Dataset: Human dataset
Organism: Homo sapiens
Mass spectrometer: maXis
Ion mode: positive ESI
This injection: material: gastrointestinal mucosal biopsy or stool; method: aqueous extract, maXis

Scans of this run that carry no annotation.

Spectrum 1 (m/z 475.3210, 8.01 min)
(147.0856 71),(194.9308 72),(228.9775 67),(263.3255 76),(283.9707 82),(293.1287 69),(294.9921 77),(299.0497 81),(306.9487 77),(323.3511 74),(336.2605 86),(411.7803 68),(414.2313 72),(475.3239 1000)

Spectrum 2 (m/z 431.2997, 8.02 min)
(119.0818 83),(128.9877 86),(133.0654 104),(176.0287 118),(221.9162 104),(249.1469 88),(267.9672 79),(280.9070 83),(325.2719 91),(332.8591 97),(332.9344 94),(348.8874 86),(421.9795 81),(431.2947 1000)

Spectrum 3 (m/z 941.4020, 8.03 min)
(120.0792 952),(129.1016 1000),(165.0978 245),(169.0947 256),(187.0695 245),(221.1293 261),(371.2221 243),(511.2681 268),(716.4497 391),(716.9440 243),(717.9298 334),(823.4976 382),(824.0130 313),(889.0283 272)

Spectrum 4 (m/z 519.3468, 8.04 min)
(130.0659 50),(167.0239 52),(171.0422 47),(184.0729 488),(185.0736 59),(186.0726 51),(262.0223 54),(326.9071 53),(342.2797 50),(363.3726 52),(418.3691 49),(492.6662 53),(500.3115 55),(519.3501 1000)

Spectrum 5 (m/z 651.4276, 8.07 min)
(124.0805 80),(133.0850 124),(146.0615 68),(166.0837 82),(216.0673 70),(269.2686 71),(290.9926 70),(292.1175 82),(324.0239 85),(329.6764 70),(367.2676 76),(445.1296 74),(614.1801 93),(651.4283 1000)

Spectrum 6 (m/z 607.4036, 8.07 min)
(133.0850 65),(174.0669 78),(185.1398 65),(210.1118 68),(221.1758 70),(232.8484 74),(242.0637 70),(267.9345 66),(349.1809 86),(359.2943 74),(422.5110 79),(428.2534 74),(478.0322 86),(607.3979 1000)

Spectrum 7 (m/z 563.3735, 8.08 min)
(133.0837 102),(151.0560 90),(157.0908 98),(172.8428 92),(180.0918 91),(207.0249 116),(267.9247 95),(324.9596 100),(328.9035 90),(346.1047 94),(427.3725 94),(489.4950 92),(521.3068 94),(563.3742 1000)

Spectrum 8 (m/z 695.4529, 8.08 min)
(115.9641 171),(134.0520 148),(151.1000 127),(197.1293 150),(207.0593 145),(265.1437 139),(291.1624 154),(435.2919 129),(466.7586 125),(509.5009 125),(583.1815 131),(616.1640 125),(622.0244 131),(695.4553 1000)

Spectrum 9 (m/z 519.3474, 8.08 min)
(98.9863 117),(104.1093 152),(177.1076 114),(184.0730 478),(245.9217 114),(261.9642 119),(281.1037 103),(287.8371 110),(311.1921 107),(322.1208 107),(383.3639 105),(416.8235 114),(488.9139 110),(519.3514 1000)

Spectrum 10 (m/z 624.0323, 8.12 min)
(393.9697 30),(413.9736 22),(415.9703 21),(455.9855 24),(475.9923 29),(477.9882 49),(540.0051 148),(558.0153 45),(622.0291 1000),(624.0303 31)

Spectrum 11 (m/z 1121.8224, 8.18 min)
(120.0806 604),(136.0753 1000),(204.1350 548),(244.0912 492),(314.1191 805),(315.1382 602),(326.1678 687),(343.2036 500),(388.2573 484),(427.1850 463),(454.2275 492),(525.2631 783),(794.4050 754),(907.4931 455)

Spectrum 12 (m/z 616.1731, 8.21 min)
(199.1155 110),(277.0907 107),(341.3965 110),(393.9692 155),(405.4681 109),(490.5040 109),(513.0291 107),(557.1601 637),(557.2401 162),(558.1555 174),(572.2084 110),(587.3126 109),(614.1811 160),(616.1774 1000)

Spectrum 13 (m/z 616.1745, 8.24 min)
(133.0933 128),(146.0903 121),(167.1037 117),(177.1077 113),(351.6586 152),(360.9298 121),(380.0629 110),(473.4775 128),(498.1394 160),(557.1638 512),(557.9889 152),(558.1718 367),(614.1721 167),(616.1722 1000)

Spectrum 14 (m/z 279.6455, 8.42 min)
(98.9814 138),(104.1068 250),(112.9900 237),(118.9211 174),(124.9992 301),(136.9316 534),(154.9433 297),(162.9456 679),(166.0597 267),(180.9577 338),(184.0748 1000),(192.9579 588),(198.9662 145),(222.0305 146)

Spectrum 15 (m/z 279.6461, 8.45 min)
(104.1076 361),(112.9890 464),(118.9183 233),(125.0008 236),(135.9236 196),(136.9292 296),(140.9242 184),(149.0309 248),(156.8895 244),(162.9459 528),(166.0639 220),(180.9538 215),(184.0722 1000),(192.9581 245)

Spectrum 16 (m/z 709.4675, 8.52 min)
(95.8981 46),(104.1051 38),(129.1000 68),(132.0778 41),(257.9726 44),(356.1477 41),(440.2140 39),(501.2021 42),(517.9818 40),(610.2887 44),(622.0240 41),(630.6081 42),(689.9143 41),(709.4651 1000)

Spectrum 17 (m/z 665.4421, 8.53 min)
(136.0784 33),(166.1300 27),(205.0681 27),(249.1124 29),(250.7958 33),(276.1772 30),(333.7254 30),(335.9724 27),(410.0417 29),(469.0535 29),(622.0275 183),(623.0252 39),(635.0037 29),(665.4424 1000)

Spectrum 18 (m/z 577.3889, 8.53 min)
(104.1069 47),(228.9926 33),(240.0992 122),(277.1561 32),(279.8573 31),(313.2035 39),(329.8935 31),(331.2208 62),(337.2102 33),(422.0250 31),(473.2178 30),(488.1884 31),(573.7951 31),(577.3894 1000)

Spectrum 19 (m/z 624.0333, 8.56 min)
(393.9704 33),(413.9760 21),(455.9859 24),(475.9936 35),(477.9885 54),(540.0060 137),(541.0092 20),(558.0168 44),(621.4172 21),(622.0285 1000),(624.0318 35)

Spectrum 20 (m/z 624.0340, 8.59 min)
(331.9514 20),(393.9694 40),(415.9715 22),(455.9865 23),(475.9952 28),(477.9889 52),(540.0059 118),(541.0057 22),(558.0161 42),(622.0286 1000),(624.0325 23)

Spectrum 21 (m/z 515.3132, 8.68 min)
(104.1069 411),(146.9806 237),(184.0726 98),(240.1002 53),(313.2729 365),(314.2733 52),(431.1815 61),(449.1937 52),(459.2453 1000),(460.2508 116),(478.3319 94),(479.3361 53),(485.7820 71),(515.3101 70)

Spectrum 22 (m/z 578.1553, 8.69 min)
(104.1064 1000),(136.9289 373),(138.0753 343),(162.9449 386),(184.0740 432),(240.0973 381),(271.1139 369),(277.1533 636),(295.1903 403),(331.2187 424),(339.2868 420),(357.0947 496),(431.1793 352),(518.7567 390)

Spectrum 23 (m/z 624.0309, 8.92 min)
(393.9706 28),(413.9772 22),(455.9862 28),(475.9938 31),(477.9878 53),(540.0056 129),(541.0050 24),(558.0159 42),(622.0286 1000),(624.0342 27)

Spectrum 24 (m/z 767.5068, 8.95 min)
(129.1032 62),(139.0522 63),(141.1039 58),(215.1383 91),(232.1355 58),(237.1136 91),(301.9652 60),(401.1040 59),(459.9262 64),(553.7740 65),(593.6191 70),(648.6625 67),(751.4272 61),(767.5087 1000)

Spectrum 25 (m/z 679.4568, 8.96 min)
(111.0872 29),(143.1158 27),(144.0745 31),(217.9703 27),(217.9909 30),(221.1286 29),(381.2163 29),(425.2293 29),(490.5616 29),(552.2202 27),(622.0272 47),(626.6115 30),(639.2689 27),(679.4554 1000)

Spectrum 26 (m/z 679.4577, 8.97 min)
(120.0830 27),(204.9941 30),(320.8864 28),(346.0051 26),(357.0234 28),(381.3989 34),(431.2160 26),(461.7376 28),(510.1934 26),(536.5994 32),(566.2544 30),(598.4487 30),(622.0244 81),(679.4593 1000)

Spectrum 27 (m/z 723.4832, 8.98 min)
(104.1074 55),(184.0692 66),(197.1295 78),(201.1173 47),(282.1779 46),(322.9646 51),(397.2048 56),(443.2260 48),(459.7768 62),(500.7300 47),(542.7114 49),(632.4387 52),(665.8567 46),(723.4842 1000)

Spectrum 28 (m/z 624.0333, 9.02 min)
(331.9527 24),(393.9691 35),(413.9747 21),(455.9856 26),(475.9920 33),(477.9888 44),(540.0046 137),(558.0165 48),(622.0280 1000),(624.0317 28)

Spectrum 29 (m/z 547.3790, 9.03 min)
(103.9640 33),(104.1057 67),(146.9818 33),(166.0863 30),(184.0728 68),(236.0879 30),(340.2971 31),(345.0615 32),(415.2080 46),(441.2020 42),(459.2179 44),(485.2687 34),(486.2646 28),(547.3792 1000)

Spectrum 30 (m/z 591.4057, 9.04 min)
(147.0639 33),(197.9891 32),(240.1015 56),(272.1732 35),(292.9276 33),(293.0333 46),(321.2107 33),(371.0648 36),(375.1936 35),(397.6554 36),(420.5171 41),(509.5942 36),(528.2230 32),(591.4037 1000)

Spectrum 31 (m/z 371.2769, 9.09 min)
(57.9082 44),(173.9646 43),(176.9991 48),(181.0681 51),(223.8895 49),(229.9335 44),(230.0658 44),(249.0370 47),(270.9729 51),(271.1270 55),(312.8479 45),(337.9964 44),(355.9496 49),(371.2756 1000)

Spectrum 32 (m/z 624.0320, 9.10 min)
(393.9710 26),(455.9884 27),(475.9940 24),(477.9898 46),(540.0053 115),(541.0094 21),(558.0150 38),(622.0291 1000),(624.0328 24)

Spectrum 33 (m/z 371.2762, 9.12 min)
(186.0971 86),(227.9321 115),(245.2232 73),(285.8588 77),(295.0401 76),(297.9976 81),(309.3134 77),(313.3341 78),(316.9590 73),(317.9966 73),(321.2608 73),(331.2251 78),(355.9474 207),(371.2754 1000)

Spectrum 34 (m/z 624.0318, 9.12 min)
(393.9706 21),(455.9860 25),(475.9909 32),(477.9874 49),(540.0052 123),(541.0068 22),(558.0135 36),(622.0284 1000),(624.0339 26)

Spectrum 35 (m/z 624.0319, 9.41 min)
(393.9687 39),(413.9746 23),(415.9730 21),(455.9858 25),(475.9948 25),(477.9889 53),(540.0051 123),(541.0073 20),(558.0138 44),(622.0284 1000),(624.0308 28)

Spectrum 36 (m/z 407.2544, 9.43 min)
(112.9993 601),(135.1144 124),(155.0077 91),(169.0242 1000),(170.0262 94),(180.9507 93),(196.9201 91),(205.0798 96),(268.9915 97),(270.9798 91),(319.1875 91),(330.0674 91),(341.2338 171),(343.2234 101)

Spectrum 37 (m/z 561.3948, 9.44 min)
(166.0879 97),(254.9705 104),(265.1375 110),(330.0384 97),(367.0051 110),(373.1769 102),(380.0439 105),(425.8318 102),(455.1289 99),(475.3073 99),(517.2343 96),(519.1651 124),(525.9392 111),(561.3979 1000)

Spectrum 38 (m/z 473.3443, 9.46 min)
(120.9439 56),(173.0054 57),(181.0120 62),(197.9268 60),(213.9258 64),(228.9928 59),(313.1841 59),(332.1351 60),(351.3679 56),(372.1895 56),(376.9116 66),(393.9744 60),(443.8212 55),(473.3423 1000)

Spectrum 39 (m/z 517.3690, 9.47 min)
(95.0872 94),(161.0368 105),(205.1396 100),(275.0772 99),(293.1393 112),(293.9508 91),(321.2096 100),(333.0825 91),(376.0968 90),(395.2150 97),(405.9938 102),(436.9218 124),(513.8865 102),(517.3665 1000)

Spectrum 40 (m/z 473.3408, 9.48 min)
(95.0833 58),(137.1299 61),(174.9005 54),(251.0167 82),(253.9989 65),(262.9674 67),(331.1927 78),(337.3746 55),(363.2971 57),(392.9275 112),(417.1655 55),(448.3145 54),(471.2430 56),(473.3429 1000)

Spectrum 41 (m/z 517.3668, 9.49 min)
(136.9714 72),(221.0695 76),(223.8658 79),(260.9638 88),(287.9524 81),(292.8565 72),(300.0904 93),(325.9115 77),(332.8355 74),(337.3969 77),(364.8921 73),(416.0647 73),(427.0194 76),(517.3653 1000)

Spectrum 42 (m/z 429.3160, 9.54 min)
(130.0524 106),(133.0679 105),(152.9702 103),(165.1722 123),(166.1687 110),(230.0753 108),(233.0645 105),(261.0635 111),(291.0883 111),(292.9384 110),(315.1125 108),(352.8805 127),(426.3741 115),(429.3181 1000)

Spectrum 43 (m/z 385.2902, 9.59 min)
(119.0038 77),(174.9690 80),(184.9848 85),(188.9234 85),(203.8987 90),(274.0319 78),(274.9221 83),(275.9560 94),(287.1223 85),(296.9338 95),(321.2112 89),(324.3296 111),(354.8347 96),(385.2904 1000)

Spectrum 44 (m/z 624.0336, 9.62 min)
(393.9715 37),(413.9754 20),(415.9717 23),(455.9859 23),(475.9929 27),(477.9903 53),(540.0057 125),(541.0076 23),(558.0164 56),(622.0286 1000),(624.0326 25)

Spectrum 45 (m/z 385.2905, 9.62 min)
(135.0011 102),(151.1541 100),(201.1683 106),(201.9849 108),(208.9052 105),(215.0304 113),(226.9285 98),(242.1292 162),(270.9961 98),(279.9974 103),(293.0030 97),(302.9172 95),(333.0425 114),(385.2909 1000)

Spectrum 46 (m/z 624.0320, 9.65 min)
(393.9672 32),(413.9741 33),(455.9863 24),(475.9904 40),(477.9889 55),(540.0052 124),(541.0071 23),(558.0168 50),(622.0282 1000),(624.0339 32)

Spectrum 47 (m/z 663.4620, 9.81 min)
(111.0685 126),(124.9936 104),(184.0716 736),(196.0832 110),(219.9466 104),(288.0674 108),(306.8964 113),(328.9403 104),(337.2691 107),(344.7258 104),(479.1465 128),(582.3514 107),(622.0256 659),(663.4620 1000)

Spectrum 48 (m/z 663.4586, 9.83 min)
(163.0307 93),(183.0609 106),(184.0732 383),(210.1243 94),(338.4104 93),(413.0703 102),(430.0849 107),(439.1546 94),(555.1772 103),(581.1178 91),(582.0489 96),(602.0170 138),(622.0346 312),(663.4576 1000)

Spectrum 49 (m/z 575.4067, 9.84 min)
(221.1199 101),(240.1112 82),(278.9331 89),(280.9608 98),(286.0678 89),(310.0422 88),(311.9234 82),(312.9647 95),(318.8863 83),(353.9469 86),(361.0059 82),(386.0385 91),(468.8946 80),(575.4100 1000)

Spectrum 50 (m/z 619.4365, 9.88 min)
(269.9335 72),(331.9544 119),(333.9550 73),(351.9603 103),(393.9696 220),(413.9744 169),(415.9723 138),(455.9863 203),(475.9944 272),(477.9879 390),(540.0053 1000),(541.0074 135),(558.0176 423),(619.4387 247)

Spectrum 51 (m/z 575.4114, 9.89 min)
(95.0852 42),(97.0613 41),(133.0817 45),(148.0408 55),(175.8388 41),(185.1320 42),(186.0212 46),(212.9953 43),(222.0827 48),(359.2156 43),(360.0497 41),(379.0552 45),(447.1943 41),(575.4130 1000)

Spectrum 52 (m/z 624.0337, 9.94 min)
(331.9536 20),(393.9707 20),(413.9769 21),(455.9865 26),(475.9917 27),(477.9874 44),(540.0044 116),(558.0145 37),(622.0278 1000),(624.0355 22)

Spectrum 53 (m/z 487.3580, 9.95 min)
(150.9450 136),(168.9556 76),(208.9914 48),(243.8758 50),(276.0749 69),(284.9109 55),(318.9004 54),(343.9021 61),(355.8664 49),(391.8397 50),(443.9553 48),(447.2080 73),(485.2602 49),(487.3589 1000)

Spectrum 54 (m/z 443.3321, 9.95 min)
(104.1042 120),(132.8315 72),(184.0666 72),(253.0451 79),(257.1424 68),(266.8837 70),(309.9160 66),(332.8718 78),(341.1102 86),(352.9888 74),(361.8949 108),(379.1947 71),(397.1957 116),(443.3312 1000)

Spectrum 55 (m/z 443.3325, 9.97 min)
(136.9218 141),(172.9412 61),(176.9966 66),(178.9428 78),(287.8612 62),(323.0185 72),(327.1343 82),(347.1687 72),(349.4009 62),(358.1263 63),(379.1776 77),(382.2197 69),(382.3131 71),(443.3331 1000)

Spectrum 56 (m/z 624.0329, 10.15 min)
(393.9707 25),(455.9870 37),(475.9939 26),(477.9893 46),(540.0059 127),(558.0145 43),(622.0293 1000),(624.0321 28)

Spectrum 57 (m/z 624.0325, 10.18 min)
(393.9696 33),(415.9723 24),(455.9873 29),(475.9937 50),(477.9902 49),(540.0051 135),(541.0082 27),(558.0157 52),(622.0291 1000),(624.0323 32)

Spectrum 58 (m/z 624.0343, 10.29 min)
(393.9712 30),(415.9725 21),(455.9873 27),(475.9923 29),(477.9884 47),(540.0040 134),(541.0082 21),(558.0162 46),(622.0290 1000),(624.0303 22)

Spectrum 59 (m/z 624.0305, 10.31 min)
(393.9687 26),(415.9703 20),(455.9857 25),(475.9925 31),(477.9881 51),(540.0054 129),(558.0165 44),(622.0289 1000),(624.0341 21)

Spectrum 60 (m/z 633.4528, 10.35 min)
(104.1043 78),(143.0659 93),(281.1043 90),(332.0664 80),(408.0454 84),(409.5024 97),(410.0140 109),(424.0063 86),(491.3691 93),(503.1071 85),(510.1625 81),(539.2632 81),(543.1464 90),(633.4556 1000)

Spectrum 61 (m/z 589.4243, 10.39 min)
(228.9416 62),(303.1874 57),(322.3286 62),(332.8791 56),(341.1637 68),(363.9272 59),(369.6674 56),(413.9645 56),(431.3817 57),(440.2019 65),(465.1827 56),(509.2080 64),(565.1828 59),(589.4267 1000)

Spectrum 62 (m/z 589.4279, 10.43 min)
(124.0763 119),(160.0483 78),(170.9279 80),(236.9360 76),(289.1051 78),(378.0445 84),(425.8152 82),(429.2297 73),(433.2090 106),(501.0109 88),(520.6261 79),(561.8070 74),(574.0056 86),(589.4253 1000)

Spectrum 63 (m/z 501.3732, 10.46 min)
(114.0477 60),(197.0486 47),(203.0413 61),(258.9070 48),(281.9256 51),(316.8388 44),(318.3604 47),(341.1837 46),(349.0773 50),(359.4231 50),(447.3542 55),(461.2633 45),(473.2485 45),(501.3742 1000)

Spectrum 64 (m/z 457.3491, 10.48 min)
(111.0748 105),(136.9179 100),(169.0275 99),(261.1363 133),(273.9199 102),(312.9365 100),(342.3110 207),(345.2099 153),(375.1866 102),(395.1320 105),(404.6917 105),(417.2469 118),(454.7469 100),(457.3474 1000)

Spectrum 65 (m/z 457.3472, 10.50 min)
(157.9804 67),(169.0302 75),(282.2699 58),(282.3134 56),(313.2065 77),(319.1892 67),(320.9402 62),(338.2199 66),(342.1807 64),(342.3067 146),(345.2048 58),(377.1667 74),(395.1644 72),(457.3456 1000)

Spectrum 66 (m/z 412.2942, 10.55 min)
(110.9973 66),(204.9458 65),(214.2286 63),(242.9939 64),(247.9267 60),(282.1060 70),(311.1891 101),(312.1870 61),(331.2202 81),(354.9734 63),(358.3147 63),(376.3166 1000),(377.3204 211),(378.3334 76)

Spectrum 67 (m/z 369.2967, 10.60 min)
(95.0860 100),(100.9736 107),(164.9241 94),(205.8728 93),(231.1391 98),(249.9331 93),(254.9291 105),(271.9831 93),(281.1783 109),(299.1892 109),(311.1865 142),(355.9527 132),(356.9597 93),(369.2955 1000)

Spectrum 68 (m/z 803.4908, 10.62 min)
(184.0689 136),(308.1459 112),(376.3210 571),(414.2872 187),(446.1848 113),(450.6520 120),(467.2453 112),(529.7158 117),(537.9144 115),(562.6376 122),(573.8622 131),(600.1007 113),(636.8762 113),(803.4897 1000)

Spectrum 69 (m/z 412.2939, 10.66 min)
(91.0514 156),(141.0660 154),(150.9828 177),(171.9597 156),(180.0412 169),(188.9342 215),(281.1729 190),(294.1734 164),(299.1945 323),(331.2154 274),(375.3867 187),(376.3187 1000),(377.3214 326),(412.2936 154)

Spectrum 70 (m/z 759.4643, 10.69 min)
(124.9980 137),(136.0738 145),(155.0979 155),(184.0714 653),(208.1119 141),(494.3954 145),(505.0773 137),(516.2261 153),(521.9120 147),(523.2769 137),(536.0004 147),(632.2338 145),(687.0999 141),(759.4602 1000)

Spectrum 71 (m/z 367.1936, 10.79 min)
(105.0015 157),(132.0230 96),(169.0492 109),(171.0390 111),(187.0214 94),(189.0548 96),(196.8391 93),(219.0668 150),(245.1361 100),(253.9164 109),(284.1186 99),(327.2242 99),(341.2204 127),(367.1961 1000)

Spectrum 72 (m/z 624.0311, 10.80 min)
(331.9537 21),(393.9725 28),(415.9727 23),(455.9860 30),(475.9946 30),(477.9883 51),(540.0046 156),(541.0042 20),(558.0163 39),(622.0288 1000),(624.0331 24)

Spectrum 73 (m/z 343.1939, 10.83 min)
(111.9833 104),(129.9942 75),(140.0043 85),(141.0235 78),(165.0227 129),(171.0435 87),(195.0588 116),(209.0489 98),(211.0640 237),(221.0546 107),(223.0621 79),(263.0952 94),(327.2108 104),(343.1907 1000)

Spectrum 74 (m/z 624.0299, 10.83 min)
(343.1932 45),(393.9689 33),(455.9869 28),(475.9913 23),(477.9883 61),(540.0048 144),(558.0169 42),(622.0283 1000),(624.0320 28)

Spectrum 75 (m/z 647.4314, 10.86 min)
(161.1321 21),(327.2183 67),(328.2167 25),(343.1946 1000),(344.1960 275),(345.2019 36),(361.2050 231),(362.2086 46),(367.1939 74),(369.1957 20),(629.4456 48),(630.4553 24)

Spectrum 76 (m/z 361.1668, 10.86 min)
(140.9830 284),(154.9998 229),(157.0102 298),(164.9970 404),(165.0245 254),(167.0001 504),(170.9961 286),(184.9901 242),(188.9975 275),(203.0139 243),(227.0403 271),(319.1957 871),(337.2023 1000),(338.2059 280)

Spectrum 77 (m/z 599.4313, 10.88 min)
(318.6943 25),(319.1929 814),(320.1984 191),(321.1934 27),(321.2235 28),(322.2241 28),(323.1902 42),(337.2038 1000),(338.2061 359),(339.2135 65),(341.3063 34),(343.1918 53),(355.2138 132),(356.2218 37)

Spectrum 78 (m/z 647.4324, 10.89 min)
(235.0740 40),(305.2458 42),(327.2190 106),(328.2179 74),(329.2202 48),(343.1939 1000),(344.1941 214),(345.1979 59),(348.1929 51),(361.2038 301),(367.1951 117),(368.2000 119),(629.4462 46),(645.4136 44)

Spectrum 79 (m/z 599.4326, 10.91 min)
(144.0770 41),(319.1940 795),(320.1952 267),(321.1952 48),(322.2319 43),(336.3048 40),(337.2052 1000),(338.2105 133),(339.2306 60),(345.1951 43),(355.2132 98),(356.2210 50),(497.2831 45),(510.0995 40)

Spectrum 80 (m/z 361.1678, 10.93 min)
(112.9875 163),(152.9972 163),(157.0108 190),(165.0221 163),(167.0022 270),(169.0062 173),(191.0066 173),(203.0380 375),(211.0288 258),(223.0281 190),(317.1879 163),(319.1934 690),(337.2075 1000),(338.2061 432)

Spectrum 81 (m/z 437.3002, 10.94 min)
(112.9989 669),(169.0251 1000),(170.0237 70),(185.0132 78),(186.0267 88),(210.0540 69),(210.9323 88),(305.0096 73),(319.1923 119),(337.2010 154),(337.8358 71),(355.2098 94),(397.0095 71),(406.2386 89)

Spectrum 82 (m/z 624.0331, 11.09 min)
(393.9689 26),(413.9770 20),(415.9726 20),(455.9860 31),(475.9946 36),(477.9876 58),(540.0054 151),(541.0092 22),(558.0163 63),(622.0286 1000),(624.0333 34)

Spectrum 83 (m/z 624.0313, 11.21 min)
(393.9702 27),(415.9729 20),(455.9871 22),(475.9926 25),(477.9879 40),(540.0059 119),(558.0146 41),(622.0287 1000),(624.0309 25)

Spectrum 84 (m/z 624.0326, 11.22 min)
(393.9708 27),(413.9760 23),(415.9712 24),(455.9847 31),(475.9908 32),(477.9894 55),(540.0051 119),(558.0177 40),(622.0281 1000),(624.0314 21)

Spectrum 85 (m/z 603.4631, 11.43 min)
(319.1914 95),(320.1901 37),(321.2096 950),(322.2121 125),(323.2194 32),(325.2040 31),(337.2048 151),(338.2033 41),(339.2210 1000),(340.2229 281),(341.2241 61),(355.2210 45),(357.2293 300),(358.2339 77)

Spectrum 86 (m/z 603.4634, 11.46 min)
(163.1475 23),(305.2233 22),(319.1933 52),(321.2091 738),(322.2116 148),(323.2145 35),(337.2057 111),(338.1999 26),(339.2200 1000),(340.2234 256),(341.2250 34),(357.2292 280),(358.2313 52),(376.3157 24)

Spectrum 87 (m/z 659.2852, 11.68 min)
(167.9178 59),(179.0893 62),(181.0524 61),(221.1406 57),(301.1636 53),(308.9813 71),(358.7444 61),(416.9868 61),(430.6505 66),(485.6551 69),(506.9937 56),(583.2546 56),(600.8959 62),(659.2839 1000)

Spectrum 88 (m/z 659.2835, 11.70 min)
(99.9850 69),(123.0807 72),(166.9212 73),(247.0125 71),(336.1807 72),(393.1644 67),(434.4875 78),(476.9142 79),(507.2850 74),(518.3492 72),(571.7905 75),(604.0222 72),(616.1716 92),(659.2851 1000)

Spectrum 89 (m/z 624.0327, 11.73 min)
(393.9698 45),(415.9726 21),(455.9878 36),(475.9934 30),(477.9872 44),(540.0048 131),(558.0164 44),(622.0283 1000),(624.0303 37)

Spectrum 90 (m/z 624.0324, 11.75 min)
(393.9677 33),(413.9746 29),(415.9736 21),(455.9865 31),(475.9911 28),(477.9881 56),(540.0059 135),(541.0082 21),(558.0153 51),(622.0289 1000),(624.0308 34)

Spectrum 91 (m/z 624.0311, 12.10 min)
(393.9688 29),(413.9775 33),(415.9715 23),(455.9855 32),(475.9923 29),(477.9881 57),(540.0042 139),(541.0049 26),(558.0156 42),(622.0286 1000),(624.0336 26)
